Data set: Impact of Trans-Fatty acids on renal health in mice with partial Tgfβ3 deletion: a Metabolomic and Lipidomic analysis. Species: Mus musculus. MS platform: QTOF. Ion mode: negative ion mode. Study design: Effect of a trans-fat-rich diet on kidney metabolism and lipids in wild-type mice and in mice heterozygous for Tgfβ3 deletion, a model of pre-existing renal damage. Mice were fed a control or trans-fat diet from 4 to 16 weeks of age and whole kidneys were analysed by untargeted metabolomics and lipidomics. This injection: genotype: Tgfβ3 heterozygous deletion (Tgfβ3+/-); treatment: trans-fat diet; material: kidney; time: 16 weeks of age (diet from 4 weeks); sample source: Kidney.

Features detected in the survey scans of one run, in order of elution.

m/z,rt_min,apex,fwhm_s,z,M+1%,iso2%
308.907,24.79,1.1e3,75,-,-,-
148.952,24.80,1.0e3,9,-,-,-
1049.935,24.80,1.0e3,110,-,-,-
528.972,24.80,9.5e2,60,-,-,-
136.894,24.82,9.5e2,9,-,-,-
336.859,24.82,9.2e2,7,-,-,-
472.968,24.84,9.2e2,45,-,-,-
151.895,24.87,9.2e2,27,-,-,-
397.227,24.89,9.3e2,24,-,-,-
148.950,24.89,8.8e2,6,-,-,-
248.937,24.90,9.9e2,18,-,-,-
628.963,24.90,9.2e2,18,-,-,-
411.880,24.92,1.0e3,76,-,-,-
578.967,24.92,1.0e3,101,-,-,-
474.978,24.92,9.2e2,26,-,-,-
117.936,24.92,9.1e2,59,-,-,-
990.942,24.94,9.6e2,89,-,-,-
181.992,24.94,9.0e2,26,-,-,-
129.976,24.95,2.4e3,628,-,-,-
180.902,24.95,2.3e3,11,-,-,-
750.958,24.95,1.7e3,381,-,-,-
184.919,24.97,1.2e3,161,-,-,-
489.826,24.97,9.4e2,14,-,-,-
367.904,24.97,9.2e2,17,-,-,-
151.897,24.99,9.9e2,11,-,-,-
188.933,25.00,1.4e3,5,-,-,-
606.038,25.00,9.2e2,30,-,-,-
324.886,25.02,1.2e3,12,-,-,-
305.861,25.02,1.1e3,4,-,-,-
233.946,25.05,9.5e2,9,-,-,-
734.824,25.05,8.7e2,43,-,-,-
143.937,25.07,1.4e3,37,-,-,-
219.965,25.07,1.3e3,13,-,-,-
370.002,25.07,8.9e2,24,-,-,-
256.937,25.09,8.8e2,13,-,-,-
269.131,25.10,1.2e3,473,-,-,-
250.983,25.12,8.9e2,7,-,-,-
336.878,25.14,1.1e3,12,-,-,-
489.826,25.14,8.6e2,47,-,-,-
207.921,25.15,1.1e3,32,-,-,-
904.965,25.15,9.7e2,29,-,-,-
740.959,25.15,9.5e2,101,-,-,-
582.879,25.17,1.4e3,459,-,-,-
330.894,25.17,1.1e3,15,-,-,-
150.962,25.17,1.0e3,94,-,-,-
170.912,25.17,9.6e2,45,-,-,-
262.911,25.17,9.3e2,89,-,-,-
524.973,25.17,9.2e2,104,-,-,-
256.894,25.19,1.1e3,48,-,-,-
862.940,25.19,9.7e2,67,-,-,-
774.952,25.19,9.0e2,95,-,-,-
974.935,25.19,8.9e2,142,-,-,-
137.900,25.20,1.5e3,144,-,-,-
178.953,25.20,1.4e3,47,-,-,-
371.901,25.20,1.0e3,116,-,-,-
104.957,25.20,9.7e2,21,-,-,-
812.944,25.20,9.3e2,124,-,-,-
846.957,25.20,8.6e2,29,-,-,-
178.977,25.22,1.1e3,20,-,-,-
592.834,25.22,1.1e3,171,-,-,-
336.859,25.22,9.6e2,12,-,-,-
538.962,25.22,8.6e2,58,-,-,-
297.901,25.24,8.8e2,44,-,-,-
289.936,25.25,1.5e3,92,-,-,-
500.976,25.25,9.8e2,47,-,-,-
512.970,25.27,9.6e2,78,-,-,-
924.940,25.29,8.7e2,126,-,-,-
222.950,25.30,1.3e3,77,-,-,-
248.937,25.30,9.1e2,68,-,-,-
628.964,25.32,8.8e2,113,-,-,-
134.960,25.34,9.2e2,29,-,-,-
1000.942,25.34,8.9e2,111,-,-,-
650.865,25.35,1.1e3,327,-,-,-
165.979,25.35,1.0e3,174,-,-,-
180.901,25.37,2.6e3,23,-,-,-
236.928,25.37,1.1e3,37,-,-,-
291.884,25.37,1.0e3,136,-,-,-
179.903,25.37,1.0e3,129,-,-,-
147.893,25.37,9.7e2,104,-,-,-
378.918,25.39,3.3e3,738,-,-,-
443.830,25.39,1.7e3,710,-,-,-
336.868,25.39,1.0e3,22,-,-,-
422.970,25.39,9.3e2,37,-,-,-
411.880,25.39,8.9e2,50,-,-,-
191.931,25.40,1.2e3,38,-,-,-
472.968,25.40,9.4e2,80,-,-,-
272.959,25.40,8.7e2,10,-,-,-
185.924,25.42,9.6e2,29,-,-,-
606.037,25.42,9.4e2,11,-,-,-
129.938,25.44,1.9e3,50,-,-,-
188.947,25.45,1.6e3,56,-,-,-
104.955,25.45,9.2e2,23,-,-,-
392.879,25.45,8.8e2,15,-,-,-
137.025,25.47,1.0e3,16,-,-,-
336.877,25.47,1.0e3,6,-,-,-
678.960,25.47,8.8e2,11,-,-,-
390.875,25.49,8.7e2,77,-,-,-
246.936,25.50,9.7e2,78,-,-,-
131.996,25.50,9.0e2,13,-,-,-
854.968,25.50,8.7e2,180,-,-,-
226.966,25.52,3.2e3,753,-,-,-
542.967,25.52,1.5e3,209,-,-,-
182.898,25.54,1.4e3,48,-,-,-
458.863,25.55,1.1e3,129,-,-,-
824.948,25.55,9.2e2,93,-,-,-
1095.929,25.55,8.6e2,23,-,-,-
446.905,25.57,2.0e3,577,-,-,-
151.896,25.57,1.1e3,50,-,-,-
136.894,25.59,1.0e3,8,-,-,-
731.956,25.60,2.4e3,586,-,-,-
576.861,25.60,9.5e2,160,-,-,-
294.181,25.60,9.2e2,12,-,-,-
172.867,25.62,1.2e3,5,-,-,-
272.866,25.62,9.0e2,62,-,-,-
98.939,25.64,1.7e3,417,-,-,-
376.927,25.65,1.0e3,208,-,-,-
305.914,25.65,9.4e2,91,-,-,-
144.923,25.65,9.2e2,51,-,-,-
1144.925,25.67,1.7e3,214,-,-,-
143.940,25.67,1.1e3,14,-,-,-
117.936,25.67,1.1e3,24,-,-,-
147.893,25.69,1.0e3,117,-,-,-
297.901,25.69,8.6e2,12,-,-,-
562.963,25.70,1.2e3,166,-,-,-
180.915,25.72,1.5e3,7,-,-,-
370.001,25.72,9.7e2,15,-,-,-
796.961,25.74,8.6e2,68,-,-,-
180.901,25.75,2.7e3,30,-,-,-
225.897,25.77,1.1e3,122,-,-,-
532.018,25.77,9.2e2,15,-,-,-
254.932,25.79,1.2e3,16,-,-,-
250.145,25.80,1.3e3,164,-,-,-
181.992,25.80,9.0e2,38,-,-,-
336.859,25.82,1.2e3,16,-,-,-
303.913,25.84,1.2e3,175,-,-,-
507.875,25.85,1.2e3,97,-,-,-
131.968,25.85,1.1e3,47,-,-,-
265.971,25.85,1.0e3,57,-,-,-
200.987,25.85,8.9e2,26,-,-,-
592.965,25.87,1.2e3,212,-,-,-
327.184,25.87,1.1e3,28,-,-,-
166.866,25.87,8.6e2,21,-,-,-
305.862,25.89,1.2e3,11,-,-,-
644.849,25.89,9.5e2,174,-,-,-
178.992,25.89,8.7e2,18,-,-,-
265.000,25.89,8.6e2,17,-,-,-
233.939,25.90,8.6e2,9,-,-,-
845.948,25.92,2.9e3,602,-,-,-
180.904,25.92,2.0e3,11,-,-,-
437.815,25.94,1.4e3,686,-,-,-
188.946,25.95,1.8e3,23,-,-,-
472.836,25.95,9.6e2,99,-,-,-
236.928,25.97,1.3e3,31,-,-,-
712.952,25.99,1.1e3,364,-,-,-
166.924,25.99,1.1e3,431,-,-,-
321.896,25.99,9.9e2,28,-,-,-
272.958,25.99,9.3e2,33,-,-,-
795.952,26.00,2.9e3,631,-,-,-
500.975,26.00,9.9e2,43,-,-,-
1024.935,26.00,8.8e2,15,-,-,-
294.953,26.02,1.9e3,654,-,-,-
180.914,26.02,1.4e3,9,-,-,-
303.883,26.02,9.5e2,47,-,-,-
724.955,26.04,8.9e2,67,-,-,-
236.926,26.05,1.2e3,8,-,-,-
123.878,26.07,1.4e3,451,-,-,-
188.933,26.07,1.3e3,7,-,-,-
1040.939,26.07,8.8e2,73,-,-,-
362.942,26.09,2.0e3,615,-,-,-
188.948,26.10,1.5e3,7,-,-,-
576.861,26.10,1.1e3,250,-,-,-
137.900,26.14,1.4e3,104,-,-,-
140.995,26.14,9.5e2,18,-,-,-
254.931,26.15,1.3e3,13,-,-,-
355.029,26.17,1.0e3,13,-,-,-
532.018,26.19,1.2e3,20,-,-,-
225.897,26.19,8.9e2,12,-,-,-
474.979,26.19,8.8e2,33,-,-,-
262.911,26.20,1.0e3,66,-,-,-
370.002,26.20,9.8e2,50,-,-,-
373.953,26.22,2.5e3,15,-,-,-
328.956,26.22,1.2e3,16,-,-,-
375.951,26.24,1.0e3,16,-,-,-
336.873,26.25,1.1e3,15,-,-,-
254.934,26.27,1.4e3,45,-,-,-
680.057,26.27,8.8e2,15,-,-,-
160.976,26.29,2.2e3,32,-,-,-
152.900,26.29,1.2e3,48,-,-,-
268.982,26.29,1.1e3,58,-,-,-
213.015,26.29,8.6e2,18,-,-,-
236.928,26.30,1.0e3,11,-,-,-
397.227,26.30,9.0e2,57,-,-,-
500.975,26.30,8.8e2,17,-,-,-
250.941,26.30,8.6e2,45,-,-,-
303.915,26.32,1.3e3,7,-,-,-
131.996,26.32,9.4e2,21,-,-,-
824.947,26.32,8.6e2,10,-,-,-
95.953,26.34,1.2e3,240,-,-,-
384.864,26.34,9.5e2,47,-,-,-
392.881,26.34,9.4e2,16,-,-,-
274.864,26.34,8.6e2,37,-,-,-
191.931,26.35,1.2e3,28,-,-,-
512.969,26.37,1.0e3,129,-,-,-
862.939,26.37,9.5e2,18,-,-,-
272.959,26.37,9.4e2,38,-,-,-
305.862,26.37,8.8e2,43,-,-,-
124.934,26.37,8.7e2,22,-,-,-
180.914,26.39,1.6e3,16,-,-,-
305.915,26.39,9.4e2,39,-,-,-
656.883,26.39,8.9e2,45,-,-,-
105.014,26.40,1.5e3,297,-,-,-
94.981,26.40,1.3e3,536,-,-,-
266.151,26.40,1.1e3,280,-,-,-
174.908,26.42,1.3e3,375,-,-,-
336.877,26.42,1.0e3,21,-,-,-
152.979,26.42,9.5e2,10,-,-,-
276.897,26.42,8.8e2,5,-,-,-
227.967,26.42,8.7e2,25,-,-,-
150.961,26.44,1.1e3,171,-,-,-
207.920,26.44,1.1e3,84,-,-,-
308.908,26.44,1.0e3,62,-,-,-
148.917,26.45,1.3e3,567,-,-,-
578.967,26.47,9.9e2,115,-,-,-
304.982,26.49,9.1e2,19,-,-,-
612.958,26.50,1.2e3,182,-,-,-
225.897,26.50,1.0e3,30,-,-,-
290.985,26.50,8.7e2,8,-,-,-
203.942,26.52,1.8e3,253,-,-,-
258.982,26.52,1.3e3,123,-,-,-
660.821,26.52,9.5e2,180,-,-,-
256.936,26.52,8.7e2,13,-,-,-
179.903,26.54,1.1e3,49,-,-,-
712.836,26.54,9.4e2,122,-,-,-
327.184,26.54,9.1e2,27,-,-,-
514.892,26.55,1.6e3,450,-,-,-
178.953,26.55,1.4e3,120,-,-,-
532.018,26.55,1.3e3,25,-,-,-
390.874,26.55,8.9e2,4,-,-,-
188.943,26.57,1.9e3,18,-,-,-
340.858,26.57,1.1e3,94,-,-,-
328.955,26.59,1.1e3,16,-,-,-
336.859,26.60,1.1e3,10,-,-,-
411.880,26.60,9.5e2,71,-,-,-
151.895,26.62,1.1e3,75,-,-,-
140.996,26.62,8.8e2,6,-,-,-
179.903,26.64,1.1e3,78,-,-,-
355.029,26.64,1.1e3,15,-,-,-
215.867,26.64,9.9e2,11,-,-,-
339.877,26.64,9.4e2,7,-,-,-
508.875,26.65,1.3e3,543,-,-,-
213.916,26.65,1.1e3,127,-,-,-
188.947,26.67,1.6e3,30,-,-,-
248.888,26.67,9.9e2,18,-,-,-
375.950,26.67,9.6e2,19,-,-,-
372.900,26.69,1.4e3,560,-,-,-
160.976,26.70,2.8e3,10,-,-,-
762.947,26.70,1.1e3,222,-,-,-
178.977,26.74,1.6e3,136,-,-,-
398.885,26.74,1.4e3,223,-,-,-
598.851,26.74,1.1e3,493,-,-,-
606.038,26.74,1.0e3,40,-,-,-
116.986,26.75,1.6e3,171,-,-,-
181.992,26.75,1.1e3,79,-,-,-
104.957,26.75,9.9e2,17,-,-,-
165.979,26.75,9.5e2,30,-,-,-
432.181,26.77,1.0e3,14,-,-,-
221.025,26.77,9.8e2,95,-,-,-
200.986,26.77,9.5e2,11,-,-,-
180.903,26.79,2.3e3,15,-,-,-
246.937,26.79,1.1e3,26,-,-,-
248.937,26.79,1.1e3,99,-,-,-
500.975,26.79,9.2e2,55,-,-,-
472.968,26.79,9.2e2,11,-,-,-
528.972,26.80,1.0e3,111,-,-,-
340.203,26.82,1.1e3,314,-,-,-
236.929,26.82,9.4e2,28,-,-,-
774.951,26.82,9.0e2,22,-,-,-
950.945,26.84,1.1e3,639,-,-,-
305.867,26.84,9.2e2,8,-,-,-
303.913,26.85,1.2e3,46,-,-,-
202.940,26.87,3.1e3,356,-,-,-
796.961,26.89,8.8e2,24,-,-,-
268.983,26.89,8.7e2,13,-,-,-
476.835,26.89,8.6e2,7,-,-,-
393.172,26.92,1.5e3,698,-,-,-
290.935,26.92,1.1e3,145,-,-,-
592.836,26.92,1.1e3,199,-,-,-
178.911,26.92,1.0e3,82,-,-,-
272.962,26.92,9.2e2,8,-,-,-
474.979,26.92,8.6e2,16,-,-,-
336.870,26.94,1.1e3,62,-,-,-
896.954,26.94,9.5e2,53,-,-,-
482.814,26.95,1.2e3,172,-,-,-
790.955,26.95,8.8e2,21,-,-,-
940.947,26.97,1.2e3,665,-,-,-
152.901,26.97,1.0e3,36,-,-,-
305.861,26.97,8.7e2,9,-,-,-
256.894,26.99,8.7e2,29,-,-,-
180.901,27.00,2.8e3,85,-,-,-
426.968,27.00,2.1e3,416,-,-,-
188.942,27.00,1.7e3,17,-,-,-
530.866,27.02,1.1e3,224,-,-,-
174.932,27.02,8.7e2,32,-,-,-
97.946,27.04,1.3e3,313,-,-,-
94.995,27.04,1.2e3,306,-,-,-
666.836,27.04,1.0e3,128,-,-,-
264.999,27.04,9.4e2,78,-,-,-
294.990,27.05,1.6e3,9,-,-,-
191.001,27.05,1.0e3,149,-,-,-
397.227,27.05,9.0e2,10,-,-,-
170.911,27.07,1.2e3,91,-,-,-
207.920,27.07,1.1e3,48,-,-,-
460.856,27.07,9.0e2,9,-,-,-
191.930,27.09,1.1e3,10,-,-,-
674.961,27.09,8.9e2,32,-,-,-
272.960,27.10,1.2e3,21,-,-,-
229.917,27.10,1.1e3,290,-,-,-
233.941,27.10,9.6e2,13,-,-,-
228.964,27.10,8.9e2,9,-,-,-
225.897,27.14,9.9e2,19,-,-,-
219.966,27.15,1.4e3,375,-,-,-
321.894,27.15,8.7e2,25,-,-,-
188.946,27.17,1.8e3,47,-,-,-
236.928,27.17,1.2e3,33,-,-,-
339.987,27.19,9.5e2,52,-,-,-
178.992,27.20,9.2e2,47,-,-,-
524.975,27.20,8.8e2,80,-,-,-
88.934,27.24,9.1e2,63,-,-,-
129.867,27.25,2.0e3,437,-,-,-
188.932,27.25,1.2e3,13,-,-,-
141.889,27.25,1.1e3,275,-,-,-
173.909,27.27,1.3e3,402,-,-,-
505.803,27.27,9.7e2,84,-,-,-
274.864,27.27,8.9e2,7,-,-,-
507.875,27.27,8.7e2,7,-,-,-
180.913,27.30,1.5e3,8,-,-,-
1022.931,27.30,9.7e2,184,-,-,-
184.919,27.32,1.1e3,49,-,-,-
397.227,27.34,1.0e3,11,-,-,-
170.871,27.35,1.6e3,482,-,-,-
310.962,27.35,1.2e3,102,-,-,-
178.911,27.35,9.3e2,16,-,-,-
228.964,27.35,8.8e2,8,-,-,-
350.861,27.35,8.7e2,21,-,-,-
162.932,27.35,8.6e2,90,-,-,-
117.936,27.37,1.1e3,79,-,-,-
474.842,27.37,9.4e2,74,-,-,-
295.988,27.37,8.9e2,7,-,-,-
272.959,27.39,9.0e2,38,-,-,-
308.907,27.40,9.7e2,65,-,-,-
221.024,27.40,8.9e2,5,-,-,-
728.805,27.40,8.8e2,59,-,-,-
788.942,27.42,2.6e3,468,-,-,-
218.985,27.42,1.9e3,492,-,-,-
260.914,27.44,1.1e3,27,-,-,-
131.968,27.45,9.9e2,46,-,-,-
262.911,27.47,1.0e3,48,-,-,-
191.931,27.49,1.0e3,4,-,-,-
246.936,27.49,9.8e2,47,-,-,-
297.901,27.49,9.4e2,110,-,-,-
152.979,27.49,8.7e2,20,-,-,-
327.184,27.49,8.7e2,31,-,-,-
134.961,27.50,8.9e2,19,-,-,-
272.866,27.50,8.8e2,51,-,-,-
143.937,27.52,1.4e3,28,-,-,-
233.945,27.52,9.8e2,28,-,-,-
376.928,27.52,9.6e2,28,-,-,-
188.940,27.54,1.5e3,11,-,-,-
305.864,27.54,8.7e2,8,-,-,-
291.884,27.60,1.1e3,36,-,-,-
221.025,27.60,8.6e2,24,-,-,-
904.964,27.64,9.3e2,39,-,-,-
137.900,27.67,1.4e3,97,-,-,-
824.948,27.70,8.9e2,33,-,-,-
712.951,27.70,8.8e2,27,-,-,-
324.888,27.72,1.5e3,353,-,-,-
336.859,27.72,1.1e3,9,-,-,-
174.933,27.72,1.0e3,21,-,-,-
656.883,27.72,8.6e2,37,-,-,-
92.903,27.74,1.3e3,493,-,-,-
305.915,27.74,8.8e2,22,-,-,-
191.931,27.77,1.0e3,5,-,-,-
201.892,27.77,9.9e2,11,-,-,-
143.939,27.79,1.2e3,15,-,-,-
151.896,27.79,1.1e3,82,-,-,-
131.968,27.80,9.2e2,10,-,-,-
188.933,27.82,1.3e3,13,-,-,-
303.884,27.84,9.4e2,30,-,-,-
170.911,27.85,1.0e3,48,-,-,-
191.000,27.85,9.1e2,26,-,-,-
846.957,27.85,8.8e2,48,-,-,-
476.832,27.87,9.1e2,16,-,-,-
296.990,27.89,1.4e3,440,-,-,-
129.937,27.90,1.4e3,38,-,-,-
990.943,27.90,9.1e2,109,-,-,-
272.866,27.90,9.0e2,28,-,-,-
384.865,27.90,8.6e2,8,-,-,-
178.956,27.92,1.1e3,8,-,-,-
309.859,27.92,9.7e2,182,-,-,-
180.900,27.94,2.7e3,32,-,-,-
